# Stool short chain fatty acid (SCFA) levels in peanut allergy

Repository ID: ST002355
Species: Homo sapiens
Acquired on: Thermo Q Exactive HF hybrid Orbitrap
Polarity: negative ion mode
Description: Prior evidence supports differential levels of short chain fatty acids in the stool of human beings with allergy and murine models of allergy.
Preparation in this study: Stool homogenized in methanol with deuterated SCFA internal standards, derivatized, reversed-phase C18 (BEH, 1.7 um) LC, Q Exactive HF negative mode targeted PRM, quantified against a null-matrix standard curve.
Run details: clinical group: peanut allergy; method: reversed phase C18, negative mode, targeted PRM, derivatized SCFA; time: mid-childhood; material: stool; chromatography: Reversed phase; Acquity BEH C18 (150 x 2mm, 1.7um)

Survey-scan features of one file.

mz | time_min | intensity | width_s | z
366.930 | 6.12 | 6.9e3 | 1 | -
187.888 | 6.12 | 6.8e3 | 14 | -
247.890 | 6.12 | 6.7e3 | 5 | -
353.146 | 6.12 | 3.0e4 | 3 | -
333.084 | 6.13 | 7.5e3 | 2 | -
356.940 | 6.13 | 6.6e3 | 7 | -
389.123 | 6.13 | 8.4e3 | 2 | -
274.960 | 6.13 | 7.2e3 | 9 | -
297.080 | 6.14 | 7.9e3 | 9 | -
306.877 | 6.14 | 6.3e3 | 3 | -
296.088 | 6.14 | 9.1e3 | 3 | -
235.861 | 6.14 | 8.7e3 | 60 | -
387.876 | 6.14 | 7.0e3 | 27 | -
216.909 | 6.14 | 6.3e3 | 4 | -
373.169 | 6.15 | 6.7e3 | 11 | -
324.083 | 6.16 | 7.4e3 | 2 | -
323.900 | 6.16 | 6.5e3 | 19 | -
318.952 | 6.16 | 6.4e3 | 3 | -
181.931 | 6.17 | 7.9e3 | 9 | -
193.050 | 6.17 | 7.3e3 | 5 | -
384.109 | 6.18 | 1.1e4 | 3 | -
318.874 | 6.18 | 9.7e3 | 64 | -
159.981 | 6.18 | 9.1e3 | 54 | -
343.893 | 6.18 | 8.1e3 | 26 | -
307.856 | 6.18 | 7.8e3 | 22 | -
317.922 | 6.18 | 7.5e3 | 10 | -
373.132 | 6.18 | 6.9e3 | 7 | -
199.002 | 6.18 | 6.7e3 | 7 | -
226.110 | 6.18 | 6.2e3 | 4 | -
406.091 | 6.18 | 1.6e4 | 3 | -
423.007 | 6.18 | 7.9e3 | 2 | -
389.101 | 6.18 | 7.9e3 | 2 | -
166.013 | 6.18 | 7.0e3 | 24 | -
383.851 | 6.18 | 6.6e3 | 5 | -
250.046 | 6.19 | 8.8e3 | 3 | -
345.864 | 6.19 | 8.3e3 | 18 | -
247.890 | 6.19 | 7.7e3 | 8 | -
186.112 | 6.19 | 7.3e3 | 17 | -
198.922 | 6.19 | 6.8e3 | 7 | -
301.905 | 6.19 | 6.6e3 | 5 | -
282.949 | 6.19 | 6.4e3 | 2 | -
433.836 | 6.19 | 6.1e3 | 1 | -
158.892 | 6.19 | 6.1e3 | 2 | -
407.204 | 6.19 | 1.2e4 | 3 | -
242.874 | 6.19 | 8.4e3 | 12 | -
168.947 | 6.19 | 7.0e3 | 4 | -
220.923 | 6.19 | 7.8e3 | 4 | -
244.985 | 6.19 | 7.1e3 | 4 | -
462.878 | 6.19 | 6.9e3 | 4 | -
417.924 | 6.19 | 6.2e3 | 4 | -
241.102 | 6.20 | 9.3e3 | 3 | -
426.848 | 6.20 | 7.4e3 | 12 | -
358.860 | 6.20 | 1.3e4 | 67 | -
295.881 | 6.20 | 8.3e3 | 18 | -
259.013 | 6.20 | 8.2e3 | 32 | -
488.828 | 6.20 | 7.4e3 | 3 | -
301.079 | 6.20 | 6.9e3 | 2 | -
155.143 | 6.20 | 6.6e3 | 9 | -
233.917 | 6.20 | 6.2e3 | 3 | -
200.128 | 6.21 | 1.1e4 | 58 | -
152.882 | 6.21 | 7.3e3 | 13 | -
464.868 | 6.21 | 6.9e3 | 5 | -
244.939 | 6.21 | 6.7e3 | 11 | -
186.911 | 6.22 | 7.1e3 | 3 | -
196.921 | 6.22 | 6.2e3 | 4 | -
211.097 | 6.23 | 2.4e4 | 76 | -
337.888 | 6.23 | 7.7e3 | 12 | -
172.829 | 6.23 | 6.2e3 | 6 | -
307.890 | 6.23 | 1.3e4 | 66 | -
209.918 | 6.23 | 7.7e3 | 42 | -
151.039 | 6.23 | 7.5e3 | 7 | -
293.884 | 6.24 | 1.9e4 | 67 | -
290.873 | 6.24 | 1.9e4 | 70 | -
325.055 | 6.24 | 1.6e4 | 3 | -
261.134 | 6.24 | 1.2e4 | 25 | -
258.065 | 6.24 | 9.9e3 | 2 | -
430.928 | 6.24 | 8.0e3 | 15 | -
287.113 | 6.24 | 7.2e3 | 3 | -
384.862 | 6.24 | 7.2e3 | 19 | -
236.103 | 6.24 | 6.4e3 | 4 | -
352.912 | 6.24 | 6.4e3 | 11 | -
239.092 | 6.24 | 8.5e3 | 43 | -
293.044 | 6.24 | 7.1e3 | 2 | -
155.873 | 6.25 | 8.9e3 | 38 | -
381.932 | 6.25 | 7.3e3 | 2 | -
355.956 | 6.25 | 2.4e4 | 3 | -
312.066 | 6.25 | 9.3e3 | 2 | -
235.990 | 6.25 | 8.2e3 | 32 | -
291.874 | 6.25 | 7.1e3 | 5 | -
187.941 | 6.25 | 6.7e3 | 12 | -
261.035 | 6.25 | 6.3e3 | 8 | -
174.915 | 6.25 | 8.8e3 | 2 | -
208.916 | 6.25 | 7.1e3 | 3 | -
209.012 | 6.25 | 7.0e3 | 12 | -
424.911 | 6.25 | 6.3e3 | 3 | -
200.997 | 6.26 | 6.4e3 | 2 | -
226.110 | 6.26 | 6.2e3 | 3 | -
176.900 | 6.26 | 7.5e3 | 26 | -
150.885 | 6.26 | 6.2e3 | 5 | -
291.109 | 6.27 | 1.2e4 | 5 | -
287.113 | 6.27 | 6.3e3 | 5 | -
174.996 | 6.28 | 1.7e4 | 30 | -
250.046 | 6.28 | 7.4e3 | 4 | -
315.877 | 6.28 | 7.1e3 | 9 | -
233.052 | 6.28 | 6.3e3 | 2 | -
163.940 | 6.28 | 7.3e3 | 4 | -
191.931 | 6.28 | 6.3e3 | 2 | -
388.873 | 6.28 | 6.2e3 | 10 | -
308.911 | 6.28 | 6.7e3 | 3 | -
192.970 | 6.28 | 6.2e3 | 6 | -
294.128 | 6.29 | 1.2e4 | 3 | -
336.167 | 6.29 | 8.0e3 | 1 | -
168.948 | 6.29 | 7.4e3 | 8 | -
174.913 | 6.29 | 1.7e4 | 3 | -
324.942 | 6.29 | 8.0e3 | 26 | -
208.072 | 6.29 | 7.0e3 | 10 | -
259.816 | 6.29 | 6.6e3 | 10 | -
322.152 | 6.30 | 8.4e3 | 2 | -
251.901 | 6.30 | 6.4e3 | 7 | -
245.892 | 6.30 | 6.3e3 | 5 | -
295.881 | 6.30 | 6.1e3 | 5 | -
269.049 | 6.30 | 6.5e3 | 7 | -
234.157 | 6.31 | 7.8e3 | 4 | -
320.117 | 6.31 | 1.6e4 | 3 | -
296.088 | 6.31 | 1.0e4 | 3 | -
242.874 | 6.31 | 8.7e3 | 5 | -
222.919 | 6.31 | 6.7e3 | 4 | -
292.900 | 6.31 | 6.2e3 | 3 | -
452.871 | 6.32 | 6.1e3 | 3 | -
287.078 | 6.32 | 1.1e4 | 3 | -
282.949 | 6.32 | 7.6e3 | 7 | -
163.039 | 6.32 | 6.8e3 | 9 | -
374.147 | 6.33 | 1.1e4 | 4 | -
174.084 | 6.33 | 7.9e3 | 29 | -
432.865 | 6.33 | 6.8e3 | 7 | -
274.960 | 6.33 | 6.3e3 | 4 | -
306.858 | 6.33 | 6.3e3 | 6 | -
214.144 | 6.34 | 6.2e3 | 3 | -
282.073 | 6.34 | 2.2e4 | 3 | -
279.109 | 6.34 | 1.3e4 | 3 | -
168.948 | 6.34 | 7.4e3 | 9 | -
433.836 | 6.34 | 6.3e3 | 8 | -
241.108 | 6.35 | 8.4e3 | 61 | -
323.900 | 6.35 | 7.0e3 | 15 | -
260.071 | 6.35 | 6.7e3 | 3 | -
385.938 | 6.36 | 8.2e3 | 41 | -
356.940 | 6.36 | 6.1e3 | 6 | -
241.069 | 6.37 | 1.2e4 | 41 | -
337.115 | 6.37 | 1.0e4 | 2 | -
239.896 | 6.37 | 6.4e3 | 3 | -
215.067 | 6.37 | 6.3e3 | 5 | -
444.891 | 6.37 | 6.2e3 | 3 | -
266.994 | 6.37 | 8.5e3 | 7 | -
154.013 | 6.37 | 7.4e3 | 17 | -
207.975 | 6.37 | 6.4e3 | 5 | -
269.085 | 6.38 | 8.6e3 | 33 | -
318.952 | 6.38 | 6.5e3 | 3 | -
266.078 | 6.38 | 1.3e4 | 3 | -
352.873 | 6.38 | 8.5e3 | 19 | -
197.081 | 6.38 | 7.6e3 | 16 | -
263.150 | 6.39 | 9.1e3 | 44 | -
236.103 | 6.39 | 8.7e3 | 11 | -
244.985 | 6.39 | 6.4e3 | 4 | -
197.807 | 6.39 | 6.3e3 | 9 | -
314.873 | 6.39 | 6.1e3 | 21 | -
189.870 | 6.39 | 1.0e4 | 63 | -
308.088 | 6.39 | 9.5e3 | 2 | -
181.931 | 6.39 | 7.7e3 | 37 | -
251.901 | 6.39 | 7.1e3 | 6 | -
219.862 | 6.39 | 1.0e4 | 63 | -
186.113 | 6.39 | 6.1e3 | 4 | -
373.905 | 6.40 | 6.7e3 | 10 | -
238.870 | 6.41 | 6.5e3 | 14 | -
470.886 | 6.41 | 6.1e3 | 7 | -
225.915 | 6.42 | 8.8e3 | 48 | -
247.890 | 6.42 | 7.2e3 | 10 | -
166.013 | 6.42 | 6.7e3 | 4 | -
426.848 | 6.42 | 6.6e3 | 8 | -
151.039 | 6.42 | 6.6e3 | 33 | -
331.081 | 6.43 | 6.8e3 | 2 | -
173.044 | 6.43 | 6.5e3 | 3 | -
219.845 | 6.44 | 6.6e3 | 15 | -
333.915 | 6.44 | 6.4e3 | 4 | -
208.072 | 6.44 | 6.4e3 | 8 | -
357.137 | 6.45 | 6.5e3 | 8 | -
244.939 | 6.45 | 6.4e3 | 15 | -
292.057 | 6.45 | 2.4e4 | 2 | -
317.922 | 6.45 | 6.1e3 | 5 | -
462.879 | 6.46 | 6.9e3 | 18 | -
242.875 | 6.46 | 7.6e3 | 7 | -
157.086 | 6.47 | 6.4e3 | 12 | -
360.953 | 6.47 | 2.8e4 | 3 | -
220.072 | 6.47 | 2.4e4 | 3 | -
308.088 | 6.47 | 1.4e4 | 3 | -
307.062 | 6.47 | 7.7e3 | 16 | -
261.035 | 6.47 | 7.0e3 | 12 | -
244.985 | 6.47 | 7.0e3 | 7 | -
300.039 | 6.48 | 1.7e4 | 3 | -
292.870 | 6.48 | 1.4e4 | 69 | -
400.909 | 6.48 | 9.1e3 | 44 | -
